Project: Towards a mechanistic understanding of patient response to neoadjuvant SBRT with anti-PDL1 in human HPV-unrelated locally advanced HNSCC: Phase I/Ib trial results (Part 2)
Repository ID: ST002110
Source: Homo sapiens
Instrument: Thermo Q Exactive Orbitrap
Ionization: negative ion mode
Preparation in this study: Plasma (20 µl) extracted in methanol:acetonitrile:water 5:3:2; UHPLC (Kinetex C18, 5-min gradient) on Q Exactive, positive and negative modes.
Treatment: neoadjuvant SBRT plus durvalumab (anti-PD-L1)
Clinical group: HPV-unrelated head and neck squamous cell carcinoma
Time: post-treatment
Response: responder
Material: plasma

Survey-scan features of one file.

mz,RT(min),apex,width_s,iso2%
165.041,1.13,1.5e4,28,-
135.019,1.13,1.4e4,53,-
170.056,1.13,1.1e4,45,-
80.915,1.13,9.5e3,55,-
217.952,1.13,7.3e3,26,-
131.983,1.13,7.1e3,24,-
146.071,1.13,7.1e3,15,-
152.886,1.13,5.9e3,10,-
104.011,1.13,5.8e3,4,-
153.091,1.13,4.9e3,7,-
116.042,1.13,4.9e3,8,-
149.054,1.13,4.7e3,5,-
180.041,1.14,7.4e3,46,-
166.899,1.14,6.4e3,9,-
97.028,1.14,5.3e3,10,-
240.981,1.14,4.8e3,4,-
103.919,1.14,4.7e3,3,-
237.871,1.15,4.4e3,3,-
162.019,1.17,5.1e3,4,-
158.046,1.17,4.3e3,4,-
131.035,1.18,1.5e4,15,-
195.051,1.18,6.6e3,7,-
203.057,1.18,4.2e3,3,-
118.925,1.20,1.2e4,9,-
124.954,1.20,4.8e3,8,-
99.007,1.21,1.4e4,34,-
139.907,1.21,4.3e3,3,-
153.029,1.21,1.1e4,52,-
213.149,1.21,5.0e3,8,-
166.025,1.21,4.9e3,9,-
222.030,1.21,4.6e3,9,-
214.072,1.21,4.3e3,5,-
131.035,1.22,1.6e4,3,-
83.995,1.22,6.1e3,20,-
93.019,1.22,6.0e3,7,-
180.899,1.22,5.8e3,31,-
130.050,1.22,5.7e3,3,-
177.077,1.22,5.5e3,8,-
206.871,1.22,5.1e3,9,-
106.016,1.22,4.7e3,9,-
123.007,1.23,6.3e3,18,-
134.071,1.23,5.9e3,13,-
254.926,1.23,4.8e3,5,-
142.040,1.23,4.8e3,5,-
345.999,1.24,4.4e3,4,-
144.040,1.25,6.9e3,42,-
260.916,1.25,4.8e3,6,-
168.988,1.26,6.7e3,15,-
188.001,1.26,6.0e3,3,-
159.939,1.26,5.1e3,14,-
163.025,1.26,4.8e3,7,-
211.921,1.26,4.5e3,4,-
115.014,1.27,2.5e4,55,-
76.002,1.27,5.9e3,31,-
118.942,1.27,5.3e3,3,-
150.001,1.27,5.0e3,4,-
197.042,1.28,1.3e4,18,-
100.022,1.28,7.0e3,43,-
112.026,1.28,4.1e3,5,-
112.003,1.29,1.6e4,54,-
182.056,1.29,1.0e4,50,-
221.957,1.29,6.3e3,36,-
137.054,1.29,6.2e3,27,-
294.812,1.29,4.6e3,8,-
126.935,1.29,4.4e3,15,-
103.919,1.29,4.4e3,8,-
66.016,1.29,4.4e3,7,-
105.029,1.29,4.2e3,6,-
125.059,1.29,4.0e3,7,-
92.928,1.30,8.1e3,27,-
220.960,1.30,5.9e3,16,-
120.953,1.30,5.6e3,7,-
107.925,1.30,4.8e3,2,-
174.969,1.31,6.1e3,23,-
221.946,1.31,5.8e3,30,-
118.942,1.31,4.8e3,5,-
208.939,1.32,9.3e3,40,-
174.860,1.32,6.1e3,15,-
232.921,1.32,6.1e3,22,-
86.006,1.32,5.8e3,20,-
368.985,1.32,5.4e3,18,-
146.071,1.32,4.9e3,7,-
183.897,1.33,4.9e3,14,-
165.074,1.34,5.6e4,15,-
232.059,1.34,2.8e4,17,-
147.044,1.34,2.1e4,15,-
365.003,1.34,6.3e3,18,-
187.097,1.35,3.5e4,3,-
106.013,1.35,8.3e3,32,-
124.954,1.35,7.2e3,24,-
125.060,1.35,4.9e3,14,-
91.029,1.37,1.3e5,9,-
96.027,1.37,6.8e3,13,-
114.989,1.37,4.9e3,5,-
214.072,1.37,4.3e3,3,-
209.067,1.37,3.9e3,4,-
72.992,1.38,7.8e4,55,-
134.060,1.38,2.3e4,7,-
190.050,1.38,1.0e4,8,-
114.029,1.38,9.4e3,50,-
